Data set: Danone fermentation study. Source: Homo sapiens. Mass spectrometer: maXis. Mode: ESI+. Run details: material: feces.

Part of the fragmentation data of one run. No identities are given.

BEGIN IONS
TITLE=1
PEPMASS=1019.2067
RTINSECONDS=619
1019.2076 100
1017.6782 16
1016.2308 3
1015.7419 2
1016.7302 2
362.2443 1
994.6738 1
988.7053 1
971.6918 1
853.5707 1
END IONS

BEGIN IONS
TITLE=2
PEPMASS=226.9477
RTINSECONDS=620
90.9763 100
158.9629 24
END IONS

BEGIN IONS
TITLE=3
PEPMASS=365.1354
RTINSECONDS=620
365.1362 100
226.9511 14
90.9774 12
158.9646 11
363.2086 1
162.9987 1
362.2392 1
227.9470 1
243.0973 1
108.9883 1
END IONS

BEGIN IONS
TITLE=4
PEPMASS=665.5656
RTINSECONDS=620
665.5682 100
226.9526 12
663.4586 6
158.9657 5
662.5143 3
311.2962 3
662.5924 3
663.5354 3
430.9137 3
90.9773 2
END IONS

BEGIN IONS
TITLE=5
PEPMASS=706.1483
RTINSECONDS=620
686.8068 100
706.1453 93
687.1388 93
365.1365 62
226.9505 59
687.4727 51
430.9139 28
687.8044 26
362.9295 14
294.9419 12
END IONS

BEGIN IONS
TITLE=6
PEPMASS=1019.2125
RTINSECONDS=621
1019.2089 100
1017.6891 10
226.9530 3
1016.2215 2
1016.7401 2
1017.2380 1
994.6689 1
1015.3181 1
186.1238 1
1015.7663 1
END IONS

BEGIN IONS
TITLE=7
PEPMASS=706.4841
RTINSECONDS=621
687.1423 100
706.4851 91
686.8088 87
226.9529 49
687.4747 33
365.1377 32
430.9194 23
687.8056 19
704.5665 17
703.5752 16
END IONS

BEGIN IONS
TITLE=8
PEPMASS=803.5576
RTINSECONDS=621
803.5618 100
101.0728 18
226.9499 15
498.8996 12
801.5767 12
801.6325 9
800.6434 8
136.1126 7
158.9661 7
362.9306 6
END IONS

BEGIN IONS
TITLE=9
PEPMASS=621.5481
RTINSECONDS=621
621.5469 100
619.3680 10
619.4404 3
619.5262 3
619.4926 3
573.3718 2
311.2980 2
618.5101 2
226.9513 1
618.4125 1
END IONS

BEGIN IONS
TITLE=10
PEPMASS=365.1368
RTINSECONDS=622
365.1366 100
226.9523 11
90.9777 10
158.9640 6
363.2393 1
362.2846 1
363.1667 1
91.9783 1
220.0098 1
344.9400 1
END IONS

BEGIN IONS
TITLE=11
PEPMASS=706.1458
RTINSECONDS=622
706.1469 100
687.1417 49
687.4739 40
686.8076 30
226.9513 22
365.1334 22
430.9097 19
704.5975 10
703.5609 10
362.9312 10
END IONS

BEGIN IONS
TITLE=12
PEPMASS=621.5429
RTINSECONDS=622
621.5457 100
619.3676 12
619.4414 2
226.9518 2
619.5008 1
573.3529 1
168.0745 1
420.8909 1
311.3044 1
216.9210 1
END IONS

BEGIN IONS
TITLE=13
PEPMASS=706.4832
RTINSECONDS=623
706.4808 100
687.1359 52
686.8013 39
687.4705 23
226.9503 20
365.1336 17
430.9100 13
704.4880 10
687.8065 9
704.5676 7
END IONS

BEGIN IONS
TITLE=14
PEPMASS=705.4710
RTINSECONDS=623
705.4744 100
686.7986 46
226.9507 38
365.1361 35
687.1422 34
430.9086 21
703.5552 18
687.4749 14
702.5047 13
687.8068 13
END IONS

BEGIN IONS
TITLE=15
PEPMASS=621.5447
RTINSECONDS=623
621.5413 100
619.3634 13
619.4304 3
619.5248 2
617.9316 1
226.9563 1
81.0321 1
612.0941 1
618.5106 1
216.9196 1
END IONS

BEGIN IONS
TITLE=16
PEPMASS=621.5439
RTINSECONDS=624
621.5417 100
619.3691 12
619.5066 4
618.4196 2
619.4453 2
574.3544 1
223.1277 1
618.9438 1
311.2909 1
619.2633 1
END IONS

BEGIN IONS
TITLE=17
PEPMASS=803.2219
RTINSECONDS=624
803.2236 100
101.0709 14
226.9503 11
801.5657 9
158.9669 6
801.6454 5
498.8934 5
800.6081 4
799.6307 4
136.1152 4
END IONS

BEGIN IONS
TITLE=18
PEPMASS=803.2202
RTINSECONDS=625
803.2217 100
226.9532 7
799.6367 5
101.0696 4
801.6460 4
498.8969 3
158.9630 3
799.5871 3
430.9076 3
799.5563 3
END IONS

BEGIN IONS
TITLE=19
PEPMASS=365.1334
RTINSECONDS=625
365.1342 100
90.9763 14
158.9640 11
226.9505 8
363.2357 2
363.1615 1
161.0169 1
255.0698 1
243.1065 1
319.0553 1
END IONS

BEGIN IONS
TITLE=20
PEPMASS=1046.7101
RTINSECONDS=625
1046.7004 100
226.9514 13
1044.7224 7
1023.6829 7
1024.1863 7
1043.8085 7
1044.8040 6
1024.7091 6
362.9140 5
1042.7922 5
END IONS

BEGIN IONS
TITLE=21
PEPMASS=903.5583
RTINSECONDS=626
559.5161 100
903.5599 91
900.2884 77
899.6245 69
899.9506 69
901.5947 52
560.5185 41
503.2398 38
900.6247 36
538.2559 36
END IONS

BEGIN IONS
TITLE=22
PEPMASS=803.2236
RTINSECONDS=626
803.2200 100
800.6376 8
226.9472 8
799.6337 7
801.5681 7
799.7419 5
799.5214 4
362.9225 4
498.9048 4
409.2619 3
END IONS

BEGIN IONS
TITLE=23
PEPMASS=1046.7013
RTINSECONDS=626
1046.6974 100
226.9511 20
1043.7917 11
1024.7170 10
1044.7096 8
1044.7631 8
362.9146 7
1044.8405 6
1042.7332 5
582.8826 5
END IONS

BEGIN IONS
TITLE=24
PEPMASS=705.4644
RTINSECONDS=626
705.4659 100
226.9506 27
430.9151 15
365.1358 12
158.9640 6
686.8045 5
362.9267 5
87.0464 4
687.4709 4
703.5695 4
END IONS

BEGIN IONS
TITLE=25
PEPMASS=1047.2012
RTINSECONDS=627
1047.2032 100
226.9517 15
1043.8016 6
362.9175 6
1044.2050 5
430.9028 5
1019.6888 3
1024.1931 3
1044.7581 3
1042.7684 3
END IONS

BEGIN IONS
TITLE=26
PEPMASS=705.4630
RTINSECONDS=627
705.4651 100
430.9142 14
365.1358 13
226.9499 13
703.5653 7
687.1412 5
566.8824 4
158.9670 4
686.8085 4
362.9311 4
END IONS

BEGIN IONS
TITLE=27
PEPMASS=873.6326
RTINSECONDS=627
559.5152 100
560.5223 35
226.9491 14
870.5580 9
871.6635 8
561.5283 8
337.1043 7
869.6919 7
870.7200 6
869.6576 6
END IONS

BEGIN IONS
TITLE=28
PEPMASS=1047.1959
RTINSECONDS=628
1047.2041 100
1044.7230 9
1024.1985 7
1023.6907 7
1044.2219 6
226.9509 6
1045.2480 6
1043.8138 5
362.9325 4
430.9106 4
END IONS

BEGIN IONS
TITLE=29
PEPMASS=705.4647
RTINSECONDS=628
705.4646 100
226.9491 26
430.9121 13
365.1324 6
498.8979 5
87.0430 5
158.9662 5
554.8780 5
200.1230 5
371.2382 5
END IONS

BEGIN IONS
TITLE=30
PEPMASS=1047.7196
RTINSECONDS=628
1047.7188 100
226.9495 7
1023.7001 6
1044.2268 5
1045.2195 4
1045.7476 4
1044.7910 4
1024.7043 3
1043.7987 3
1044.7358 3
END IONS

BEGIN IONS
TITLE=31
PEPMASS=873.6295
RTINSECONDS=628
559.5151 100
560.5201 41
226.9518 12
871.6394 9
869.7054 9
430.9186 7
561.5167 7
337.1036 6
870.7059 5
869.5696 4
END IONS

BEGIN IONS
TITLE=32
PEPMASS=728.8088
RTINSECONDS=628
685.4343 100
706.4817 62
706.1462 50
686.4392 33
706.8127 28
707.1512 21
705.4660 17
705.8063 16
687.4354 8
707.4764 8
END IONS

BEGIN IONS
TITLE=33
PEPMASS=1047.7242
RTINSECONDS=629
1047.7213 100
226.9500 7
1043.8041 6
1045.7484 5
1023.7086 5
1044.7228 4
1045.2268 4
1024.7036 2
1044.8270 2
1045.8041 2
END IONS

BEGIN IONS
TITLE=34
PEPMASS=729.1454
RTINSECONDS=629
685.4320 100
706.1472 81
706.4858 59
686.4379 56
727.4783 44
706.8213 44
705.8028 29
707.1484 26
705.4637 23
687.4379 15
END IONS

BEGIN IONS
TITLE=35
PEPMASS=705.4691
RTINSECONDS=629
705.4694 100
226.9503 25
430.9131 19
703.5598 8
365.1279 7
686.7991 6
389.2487 5
362.9264 5
158.9640 5
687.1328 5
END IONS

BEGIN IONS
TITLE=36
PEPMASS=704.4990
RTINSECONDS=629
226.9518 100
430.9129 82
365.1361 64
158.9634 35
362.9252 32
702.5128 26
679.4539 22
87.0444 20
498.8996 20
563.3797 20
END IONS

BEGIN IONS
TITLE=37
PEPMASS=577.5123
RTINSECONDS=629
577.5128 100
575.4000 18
575.4852 18
575.3620 14
226.9521 7
574.5875 6
282.2847 5
145.0549 4
287.1870 4
150.1274 4
END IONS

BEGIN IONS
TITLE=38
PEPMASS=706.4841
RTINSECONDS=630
706.4837 100
365.1386 3
430.9116 3
704.4882 2
226.9503 2
703.5620 2
704.8355 2
704.5417 1
687.1406 1
704.9792 1
END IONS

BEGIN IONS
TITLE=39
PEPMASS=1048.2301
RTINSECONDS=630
1048.2274 100
1046.7018 34
1024.7014 4
1044.2235 3
1017.6962 3
1044.8218 3
1045.7826 3
619.4290 2
226.9574 2
1023.6750 2
END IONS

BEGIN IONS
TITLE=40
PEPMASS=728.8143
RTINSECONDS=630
685.4346 100
706.4841 99
706.1467 98
706.8207 80
686.4370 54
707.1526 28
705.8015 22
687.4374 16
705.4658 12
725.8316 10
END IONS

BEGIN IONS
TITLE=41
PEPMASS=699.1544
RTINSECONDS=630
226.9528 100
158.9648 42
696.4664 40
430.9122 39
696.6426 29
679.4634 25
305.8685 23
695.4743 23
697.1384 22
467.3092 22
END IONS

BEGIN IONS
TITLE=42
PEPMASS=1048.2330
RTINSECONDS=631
1048.2277 100
1046.7051 32
1045.2477 3
1045.7659 3
1044.7194 3
1044.7985 2
1044.2627 2
1024.2291 2
158.9632 2
1043.8112 2
END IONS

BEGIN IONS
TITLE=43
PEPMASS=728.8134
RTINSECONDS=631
685.4349 100
706.4832 90
706.8188 71
706.1483 63
686.4359 43
707.1556 37
707.4948 20
705.8002 13
705.4649 10
725.5035 10
END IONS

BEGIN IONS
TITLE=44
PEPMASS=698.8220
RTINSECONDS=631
226.9510 100
430.9133 42
696.4574 23
438.2903 19
117.0917 18
467.3079 16
696.6528 16
409.7650 15
680.9790 13
695.2243 13
END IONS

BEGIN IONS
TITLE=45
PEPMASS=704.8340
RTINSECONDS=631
226.9503 100
430.9120 55
365.1390 50
158.9629 45
563.3661 45
704.8292 29
305.8721 25
621.4264 25
561.3631 23
679.4742 22
END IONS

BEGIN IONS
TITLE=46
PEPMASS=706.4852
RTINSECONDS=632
706.4850 100
704.8337 2
365.1357 2
430.9134 2
704.4822 2
226.9507 1
158.9631 1
704.5668 1
247.8245 1
670.4583 1
END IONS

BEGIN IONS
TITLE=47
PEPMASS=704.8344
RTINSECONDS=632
226.9511 100
365.1339 50
430.9076 50
158.9650 32
701.5524 24
363.9222 22
362.9259 21
702.5511 20
313.1995 20
447.2853 15
END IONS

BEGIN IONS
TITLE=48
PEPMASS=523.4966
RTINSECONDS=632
523.4992 100
184.8886 6
226.9532 5
341.2954 5
184.9744 4
216.9241 4
521.4772 3
165.1392 3
489.8048 3
501.3175 3
END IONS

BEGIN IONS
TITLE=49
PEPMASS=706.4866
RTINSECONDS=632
706.4852 100
226.9510 3
365.1363 2
704.4985 2
704.8403 1
703.5697 1
430.9129 1
325.2176 1
362.9194 1
704.1505 1
END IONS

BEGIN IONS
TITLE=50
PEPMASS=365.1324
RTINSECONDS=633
365.1360 100
226.9509 14
90.9765 10
158.9627 9
159.9637 1
90.9604 1
91.9809 1
363.1830 1
228.9557 1
243.1027 1
END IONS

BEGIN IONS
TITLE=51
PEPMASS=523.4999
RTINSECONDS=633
523.4976 100
520.4853 4
521.4785 4
252.9682 4
176.1440 3
90.9778 3
102.0775 3
367.2649 3
342.3032 2
367.3219 2
END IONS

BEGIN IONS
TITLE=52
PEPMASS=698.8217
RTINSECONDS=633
226.9518 100
362.9266 77
175.1325 73
158.9634 61
680.4614 61
248.1648 48
99.0817 45
680.7037 45
186.1255 41
117.0903 40
END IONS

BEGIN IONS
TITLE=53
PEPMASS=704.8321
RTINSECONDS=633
226.9508 100
430.9148 56
365.1358 41
704.8372 28
362.9263 27
701.5536 21
563.3735 20
389.2468 18
158.9661 17
679.4556 17
END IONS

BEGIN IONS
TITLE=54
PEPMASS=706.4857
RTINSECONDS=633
706.4862 100
226.9521 2
704.8364 1
365.1382 1
704.4767 1
430.9180 1
362.9262 1
704.5779 1
704.9676 1
703.5667 1
END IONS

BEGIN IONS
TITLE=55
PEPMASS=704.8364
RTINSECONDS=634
226.9519 100
430.9169 62
365.1368 56
704.8421 30
701.5550 27
438.7956 23
158.9643 23
438.2831 23
362.9225 21
498.8978 17
END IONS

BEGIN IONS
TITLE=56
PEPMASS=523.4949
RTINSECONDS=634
523.4990 100
90.9757 4
226.9475 3
179.1537 3
367.3182 2
521.4881 2
451.4059 2
116.0194 2
216.9213 2
396.3430 2
END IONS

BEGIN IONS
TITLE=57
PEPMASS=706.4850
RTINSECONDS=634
706.4860 100
365.1352 2
430.9129 1
704.4995 1
704.8400 1
362.9284 1
366.1373 1
226.9505 1
703.5546 1
447.2952 1
END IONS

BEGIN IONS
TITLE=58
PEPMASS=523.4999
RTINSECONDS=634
523.4985 100
216.9234 3
521.4850 2
184.8839 2
520.5742 2
203.1591 2
454.8832 2
201.1073 2
184.9683 2
165.1411 1
END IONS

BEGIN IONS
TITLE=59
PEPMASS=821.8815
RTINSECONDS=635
821.8936 100
802.8902 35
803.2210 31
226.9516 29
803.5617 20
819.6485 19
818.6549 18
818.5919 17
803.9000 16
820.2582 16
END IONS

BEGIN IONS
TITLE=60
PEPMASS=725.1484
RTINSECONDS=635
706.4871 100
685.4387 99
706.1526 77
706.8222 65
725.1519 48
686.4448 44
723.6102 25
707.1531 14
707.4954 8
721.5956 8
END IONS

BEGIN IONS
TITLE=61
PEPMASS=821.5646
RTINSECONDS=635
821.5555 100
803.5474 58
802.8978 52
819.6560 43
817.5610 42
803.2252 38
818.6400 32
803.9087 24
397.2942 21
226.9537 21
END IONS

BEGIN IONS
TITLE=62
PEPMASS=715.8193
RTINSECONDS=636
715.8187 100
646.5418 52
645.5417 38
226.9533 34
713.5471 28
286.2033 23
401.2690 23
713.4775 21
712.9645 21
647.5691 19
END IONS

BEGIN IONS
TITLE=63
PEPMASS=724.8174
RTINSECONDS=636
685.4343 100
706.4877 71
706.1523 59
724.8187 45
706.8200 42
686.4466 29
707.1581 20
705.4748 7
705.7933 7
713.4722 6
END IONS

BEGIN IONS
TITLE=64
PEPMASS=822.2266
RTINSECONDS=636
822.2274 100
802.8881 50
820.5529 30
226.9510 28
819.6517 27
803.5674 26
818.5789 21
820.6443 15
803.2112 13
706.1351 12
END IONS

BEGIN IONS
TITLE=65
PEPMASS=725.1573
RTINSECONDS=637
706.4851 100
725.1519 83
685.4406 81
706.1526 79
706.8215 36
723.6119 32
686.4401 31
707.1592 18
687.4446 9
722.5648 8
END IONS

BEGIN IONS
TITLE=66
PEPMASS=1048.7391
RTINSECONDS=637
1048.7375 100
1046.7146 10
1047.2035 10
226.9531 6
1045.7568 4
362.9242 3
430.9105 3
1044.8252 3
1045.2698 2
1047.1316 2
END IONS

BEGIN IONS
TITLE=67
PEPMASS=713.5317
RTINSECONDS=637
645.5451 100
646.5479 42
711.5798 31
90.9770 17
158.9646 9
325.2369 9
711.4761 9
711.7993 9
709.6640 8
711.1536 8
END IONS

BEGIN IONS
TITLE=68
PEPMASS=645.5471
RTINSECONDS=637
642.4378 100
643.5637 60
645.5399 57
642.7792 53
642.1092 44
641.9383 40
643.1159 39
337.0979 28
643.5153 28
378.9041 18
END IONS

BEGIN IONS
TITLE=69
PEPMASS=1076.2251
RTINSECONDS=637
1076.2300 100
226.9516 36
1048.7313 26
1047.7279 18
1048.2421 17
362.9235 16
1073.7507 8
294.9444 7
430.9066 7
158.9632 6
END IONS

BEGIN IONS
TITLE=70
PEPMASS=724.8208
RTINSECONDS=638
724.8177 100
706.4890 74
685.4396 72
706.1527 70
686.4410 29
706.8213 27
707.1641 13
687.4318 12
722.6145 7
723.1725 6
END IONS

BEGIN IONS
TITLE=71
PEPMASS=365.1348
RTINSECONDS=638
365.1366 100
226.9527 11
90.9777 7
158.9634 5
363.2495 2
363.1620 1
243.0981 1
145.9658 1
123.8349 1
193.0857 1
END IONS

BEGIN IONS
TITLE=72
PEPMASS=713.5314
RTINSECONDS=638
645.5424 100
646.5514 33
709.9887 12
711.5834 10
711.4863 7
645.4726 5
647.5467 4
END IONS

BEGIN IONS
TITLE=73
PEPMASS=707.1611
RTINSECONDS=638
707.1550 100
365.1345 7
705.4705 7
704.8390 4
705.5997 4
447.2900 4
705.5246 4
467.3122 3
305.8741 3
705.3265 3
END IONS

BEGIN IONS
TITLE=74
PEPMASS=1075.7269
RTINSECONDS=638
1075.7300 100
1047.7435 18
226.9517 18
1048.2328 12
1053.2150 10
1073.7518 9
1046.7572 7
1011.7328 6
984.2776 5
1046.7046 5
END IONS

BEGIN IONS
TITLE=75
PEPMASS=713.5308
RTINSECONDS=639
645.5481 100
646.5492 39
647.5545 10
711.5840 7
710.0137 5
711.4579 4
711.8146 4
90.9771 4
END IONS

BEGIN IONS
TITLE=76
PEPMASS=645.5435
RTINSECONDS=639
645.5438 100
642.4478 61
642.5609 18
642.7853 18
337.1037 17
643.4926 17
642.1086 16
641.9322 15
298.9828 14
611.4010 14
END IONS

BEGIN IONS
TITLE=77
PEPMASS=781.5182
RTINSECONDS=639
645.5472 100
646.5460 38
779.5143 36
779.6414 36
778.6093 22
158.9636 21
779.6882 19
778.1572 13
87.0453 12
777.6297 11
END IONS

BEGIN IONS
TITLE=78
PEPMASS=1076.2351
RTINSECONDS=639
1076.2299 100
1047.7181 18
226.9522 12
1048.2334 10
1048.7384 9
1053.2280 9
1052.7360 6
393.2456 6
1073.7637 4
200.9598 4
END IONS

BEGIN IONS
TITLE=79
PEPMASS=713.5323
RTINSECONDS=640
645.5451 100
646.5454 35
647.5473 10
711.5818 8
713.5281 7
90.9762 7
END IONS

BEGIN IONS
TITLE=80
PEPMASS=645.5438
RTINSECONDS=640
645.5418 100
642.1121 24
642.7869 12
643.5629 11
643.1124 11
642.4364 10
642.5717 8
642.5114 8
315.3116 7
338.9471 6
END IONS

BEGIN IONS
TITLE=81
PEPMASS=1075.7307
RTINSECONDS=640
1075.7306 100
1053.2277 10
226.9533 7
430.9127 6
1073.7424 6
1047.7363 5
452.8258 5
1052.6997 5
87.0444 5
1048.2015 5
END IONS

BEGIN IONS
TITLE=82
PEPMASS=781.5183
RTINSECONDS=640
645.5444 100
646.5480 88
779.6368 45
779.5074 39
706.4990 20
778.5952 19
778.6583 16
779.0518 14
777.6508 14
647.5602 13
END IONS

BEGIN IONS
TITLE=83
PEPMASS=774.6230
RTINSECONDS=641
706.6340 100
707.6362 41
226.9522 37
771.5125 12
770.6206 12
771.6227 11
708.6475 10
771.5627 9
362.9322 8
728.6176 8
END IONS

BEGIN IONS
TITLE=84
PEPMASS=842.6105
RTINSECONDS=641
706.6332 100
707.6355 41
226.9473 23
840.6581 22
158.9697 21
822.2269 21
821.8964 16
839.6602 15
708.6385 14
821.5679 14
END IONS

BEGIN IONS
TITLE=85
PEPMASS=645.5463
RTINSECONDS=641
645.5470 100
642.1057 25
337.1089 24
642.4490 23
641.9337 21
643.5671 17
642.5744 16
642.4960 14
643.9586 12
643.4376 12
END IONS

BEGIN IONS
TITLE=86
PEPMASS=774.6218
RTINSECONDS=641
706.6340 100
707.6422 46
708.6457 22
226.9526 16
771.6149 10
771.5229 9
158.9640 7
729.6140 6
772.0162 6
725.4893 6
END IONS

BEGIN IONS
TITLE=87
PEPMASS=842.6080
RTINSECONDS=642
706.6362 100
707.6381 62
226.9519 37
821.5580 22
839.6509 17
362.9277 13
840.6786 13
839.6823 13
708.6331 13
399.3047 12
END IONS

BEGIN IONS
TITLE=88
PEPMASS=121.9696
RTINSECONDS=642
121.9658 100
120.0862 3
END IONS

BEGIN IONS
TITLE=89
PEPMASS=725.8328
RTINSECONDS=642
725.8318 100
685.4374 38
686.4412 21
706.4847 18
706.8212 15
706.1486 15
723.6097 11
707.1602 8
723.4968 4
707.5020 4
END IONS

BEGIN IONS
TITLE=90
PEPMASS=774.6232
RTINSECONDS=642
706.6365 100
707.6394 55
226.9520 22
708.6482 13
774.6214 7
772.6096 7
728.6165 5
498.9040 5
771.5165 5
158.9629 5
END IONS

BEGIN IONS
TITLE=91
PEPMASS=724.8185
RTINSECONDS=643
724.8205 100
685.4379 45
706.1559 14
706.4858 13
686.4360 13
706.8224 11
721.5989 7
721.5094 4
722.6542 3
676.4493 3
END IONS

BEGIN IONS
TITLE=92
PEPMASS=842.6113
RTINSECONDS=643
706.6346 100
707.6390 44
226.9528 17
839.6760 16
158.9637 13
702.8679 10
430.9149 9
822.5626 9
821.9057 8
566.8830 8
END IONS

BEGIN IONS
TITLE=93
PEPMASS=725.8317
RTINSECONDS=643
725.8332 100
685.4383 27
706.1483 16
686.4413 12
706.8197 9
706.4855 8
723.6145 6
687.4557 4
723.4888 4
707.1553 4
END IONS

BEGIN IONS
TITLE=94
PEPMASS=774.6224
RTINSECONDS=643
706.6348 100
707.6359 53
226.9513 12
708.6469 8
771.6354 6
774.6198 6
728.6113 5
430.9117 4
772.6121 4
END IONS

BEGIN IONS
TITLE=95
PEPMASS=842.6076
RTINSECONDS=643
706.6332 100
707.6379 39
226.9514 14
708.6472 12
257.1141 11
839.6818 9
840.6591 9
822.2250 9
441.3246 8
840.5904 7
END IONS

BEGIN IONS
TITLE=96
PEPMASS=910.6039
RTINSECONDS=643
226.9521 100
158.9645 18
908.7043 7
90.9784 6
487.3642 5
907.6274 5
907.7180 5
631.2515 5
498.9056 5
908.6420 4
END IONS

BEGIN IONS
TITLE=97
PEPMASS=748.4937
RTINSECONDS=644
725.8338 100
725.4993 94
745.5920 86
724.8153 79
725.1547 69
746.5891 61
726.1798 34
726.5114 34
349.1970 29
726.8396 23
END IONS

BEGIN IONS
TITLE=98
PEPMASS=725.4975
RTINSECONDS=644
725.4950 100
685.4366 21
706.1541 8
686.4399 6
706.4926 5
723.6151 5
723.4959 4
706.8104 3
707.1650 3
687.4448 2
END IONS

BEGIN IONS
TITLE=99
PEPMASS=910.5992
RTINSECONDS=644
226.9518 100
90.9773 20
158.9599 15
910.5966 11
706.6328 10
430.9114 8
362.9295 7
908.6779 7
770.8498 7
634.8822 6
END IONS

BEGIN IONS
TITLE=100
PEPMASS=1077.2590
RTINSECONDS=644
1075.7288 100
1077.2430 99
226.9516 18
1052.7122 9
1053.2633 9
362.9290 7
1074.2433 6
770.8496 6
1075.5237 5
1075.5957 5
END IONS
